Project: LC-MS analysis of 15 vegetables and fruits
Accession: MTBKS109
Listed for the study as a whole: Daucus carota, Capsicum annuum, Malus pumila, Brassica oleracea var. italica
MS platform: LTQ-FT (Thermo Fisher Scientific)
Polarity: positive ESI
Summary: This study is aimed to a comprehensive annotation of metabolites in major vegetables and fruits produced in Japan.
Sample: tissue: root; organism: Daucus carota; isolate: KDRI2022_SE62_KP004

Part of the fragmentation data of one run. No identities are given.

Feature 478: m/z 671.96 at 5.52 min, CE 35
LARGE [10-100%]: 415.21 485.85 547.56 576.60 596.22 625.80 626.43 635.80 653.85 664.44

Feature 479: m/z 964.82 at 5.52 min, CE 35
LARGE [10-100%]: 884.38

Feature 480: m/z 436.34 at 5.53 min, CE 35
LARGE [10-100%]: 391.07
SMALL [0-10%]: 148.82 278.89 347.86 381.39 389.65 394.66 398.86 402.77 419.10

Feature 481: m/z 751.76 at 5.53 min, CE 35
LARGE [10-100%]: 269.33 570.22 589.04 677.94 705.72 733.29 751.97

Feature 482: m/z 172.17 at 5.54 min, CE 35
LARGE [10-100%]: 130.73
SMALL [0-10%]: 125.98 153.98

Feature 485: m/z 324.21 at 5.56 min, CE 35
LARGE [10-100%]: 268.15
SMALL [0-10%]: 212.08

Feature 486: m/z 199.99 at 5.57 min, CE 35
LARGE [10-100%]: 158.77
SMALL [0-10%]: 171.98 182.01

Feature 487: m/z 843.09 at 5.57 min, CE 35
LARGE [10-100%]: 321.10 746.59 751.36 797.28 824.04

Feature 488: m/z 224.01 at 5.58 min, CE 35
LARGE [10-100%]: 182.81 206.05 207.15 208.08
SMALL [0-10%]: 146.07 163.84 178.08 195.96 200.73 209.87

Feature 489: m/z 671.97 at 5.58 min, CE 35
LARGE [10-100%]: 583.84 607.78 635.66 654.04 662.34

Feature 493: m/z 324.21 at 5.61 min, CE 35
LARGE [10-100%]: 268.12

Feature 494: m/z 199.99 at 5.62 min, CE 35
LARGE [10-100%]: 158.84
SMALL [0-10%]: 182.00

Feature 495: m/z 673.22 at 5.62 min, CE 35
LARGE [10-100%]: 536.76 552.48 610.11 615.73 625.59 641.13 645.78 649.88 655.54 659.45

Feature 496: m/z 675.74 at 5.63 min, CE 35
LARGE [10-100%]: 397.14 614.44 634.62 657.40 658.90

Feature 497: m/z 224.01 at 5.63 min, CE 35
LARGE [10-100%]: 182.95 206.00 207.04 208.02
SMALL [0-10%]: 163.86 177.95 182.27 195.95 200.80

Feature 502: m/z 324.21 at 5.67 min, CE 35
LARGE [10-100%]: 268.11

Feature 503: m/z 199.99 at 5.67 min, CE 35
LARGE [10-100%]: 158.82
SMALL [0-10%]: 182.16

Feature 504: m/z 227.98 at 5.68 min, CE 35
LARGE [10-100%]: 186.86
SMALL [0-10%]: 182.01 210.05

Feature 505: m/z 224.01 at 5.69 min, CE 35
LARGE [10-100%]: 177.94 182.82 205.94 207.03 208.07
SMALL [0-10%]: 167.85 188.12 196.03 200.84 203.72

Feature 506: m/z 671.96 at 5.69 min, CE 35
LARGE [10-100%]: 509.94 548.62 558.40 567.27 609.36 626.00 646.69 654.49

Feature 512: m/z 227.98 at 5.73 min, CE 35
LARGE [10-100%]: 186.88
SMALL [0-10%]: 182.02 209.91

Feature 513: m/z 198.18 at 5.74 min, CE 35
LARGE [10-100%]: 68.87 80.80 82.84 92.87 94.90 96.83 99.81 106.94 120.96 179.97

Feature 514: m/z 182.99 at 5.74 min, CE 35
LARGE [10-100%]: 141.78

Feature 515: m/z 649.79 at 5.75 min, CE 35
LARGE [10-100%]: 483.78 532.29 536.91 570.78 618.74 631.16 640.73
SMALL [0-10%]: 217.04 632.40

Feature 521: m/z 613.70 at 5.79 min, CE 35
LARGE [10-100%]: 192.85 512.01 567.54 569.39 572.92 585.71 591.19 595.02 596.31 605.12

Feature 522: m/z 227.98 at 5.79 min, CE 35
LARGE [10-100%]: 186.83
SMALL [0-10%]: 182.19 210.00

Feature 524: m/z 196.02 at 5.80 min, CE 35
LARGE [10-100%]: 139.00 150.04 154.80 168.04 178.00
SMALL [0-10%]: 122.12 138.01 151.96

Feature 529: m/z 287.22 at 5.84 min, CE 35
LARGE [10-100%]: 149.14 174.97 198.83 223.10 224.78 229.32 245.92 259.19 269.09 270.11

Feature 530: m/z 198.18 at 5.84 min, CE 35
LARGE [10-100%]: 68.88 80.89 82.80 94.92 96.90 99.91 106.86 113.96 121.01 128.00

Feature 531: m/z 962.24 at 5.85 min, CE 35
LARGE [10-100%]: 799.89

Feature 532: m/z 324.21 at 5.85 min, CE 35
LARGE [10-100%]: 268.11 269.14
SMALL [0-10%]: 306.96

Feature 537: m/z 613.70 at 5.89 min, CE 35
LARGE [10-100%]: 239.94 309.40 353.22 434.27 487.81 530.01 559.84 574.36 580.32 595.64

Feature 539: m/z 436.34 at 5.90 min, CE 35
LARGE [10-100%]: 390.50 391.15
SMALL [0-10%]: 148.94 260.87 419.32 436.42

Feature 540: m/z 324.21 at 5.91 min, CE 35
LARGE [10-100%]: 268.11 269.21
SMALL [0-10%]: 307.04

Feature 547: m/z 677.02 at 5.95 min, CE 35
LARGE [10-100%]: 414.48 440.09 517.96 622.42 630.71 631.61 668.11 669.06

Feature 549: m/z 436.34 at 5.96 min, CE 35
LARGE [10-100%]: 390.97
SMALL [0-10%]: 148.93 394.59 422.82

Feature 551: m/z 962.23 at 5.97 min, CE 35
LARGE [10-100%]: 850.73 925.18 935.76

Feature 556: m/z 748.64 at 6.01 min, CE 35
LARGE [10-100%]: 650.48 701.35 734.87 746.51

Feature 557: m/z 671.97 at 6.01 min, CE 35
LARGE [10-100%]: 485.07 497.66 509.20 628.44 632.81

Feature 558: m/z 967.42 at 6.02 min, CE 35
LARGE [10-100%]: 920.87 948.49 953.37

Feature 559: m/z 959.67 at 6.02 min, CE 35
LARGE [10-100%]: 951.54

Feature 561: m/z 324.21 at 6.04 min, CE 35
LARGE [10-100%]: 268.10
SMALL [0-10%]: 212.02

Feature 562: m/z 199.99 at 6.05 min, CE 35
LARGE [10-100%]: 158.79
SMALL [0-10%]: 181.89

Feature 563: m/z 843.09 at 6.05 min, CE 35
LARGE [10-100%]: 662.07 771.50 796.45 797.49 798.17 820.69 823.50 840.67

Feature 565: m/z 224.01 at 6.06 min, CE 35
LARGE [10-100%]: 182.86 206.06 207.22 208.07
SMALL [0-10%]: 164.03 176.03 177.88 196.12 200.75 209.48

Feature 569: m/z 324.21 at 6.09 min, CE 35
LARGE [10-100%]: 268.10
SMALL [0-10%]: 212.03

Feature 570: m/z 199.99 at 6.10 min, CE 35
LARGE [10-100%]: 158.90
SMALL [0-10%]: 176.76 182.04

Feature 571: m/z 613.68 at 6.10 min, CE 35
LARGE [10-100%]: 308.19 329.26 415.42 496.92 518.11 554.94 568.03 568.83 583.88 613.82

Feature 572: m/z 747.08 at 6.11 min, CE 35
LARGE [10-100%]: 310.22 481.23 624.58 659.90 678.63 701.82 710.63

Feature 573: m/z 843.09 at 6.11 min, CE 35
LARGE [10-100%]: 843.33

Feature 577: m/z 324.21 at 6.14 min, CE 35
LARGE [10-100%]: 268.12
SMALL [0-10%]: 212.10

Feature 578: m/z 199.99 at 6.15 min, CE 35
LARGE [10-100%]: 158.80
SMALL [0-10%]: 181.86

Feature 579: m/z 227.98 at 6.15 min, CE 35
LARGE [10-100%]: 186.81
SMALL [0-10%]: 182.03 200.00 210.08

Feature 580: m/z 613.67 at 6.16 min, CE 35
LARGE [10-100%]: 177.02 364.12 435.98 533.74 568.56 596.02 605.33

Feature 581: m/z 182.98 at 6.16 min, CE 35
LARGE [10-100%]: 141.84

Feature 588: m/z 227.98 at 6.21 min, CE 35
LARGE [10-100%]: 186.84
SMALL [0-10%]: 181.99 210.07

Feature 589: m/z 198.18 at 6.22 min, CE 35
LARGE [10-100%]: 68.88 80.90 82.84 92.86 94.89 96.95 100.01 106.85 120.95 180.03

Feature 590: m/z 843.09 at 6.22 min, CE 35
LARGE [10-100%]: 744.29 758.12 800.57

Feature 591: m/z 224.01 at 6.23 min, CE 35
LARGE [10-100%]: 182.91 200.85 205.97 207.07 207.99
SMALL [0-10%]: 151.71 177.85 182.31 194.24 196.14

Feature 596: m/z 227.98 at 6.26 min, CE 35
LARGE [10-100%]: 186.80
SMALL [0-10%]: 210.00
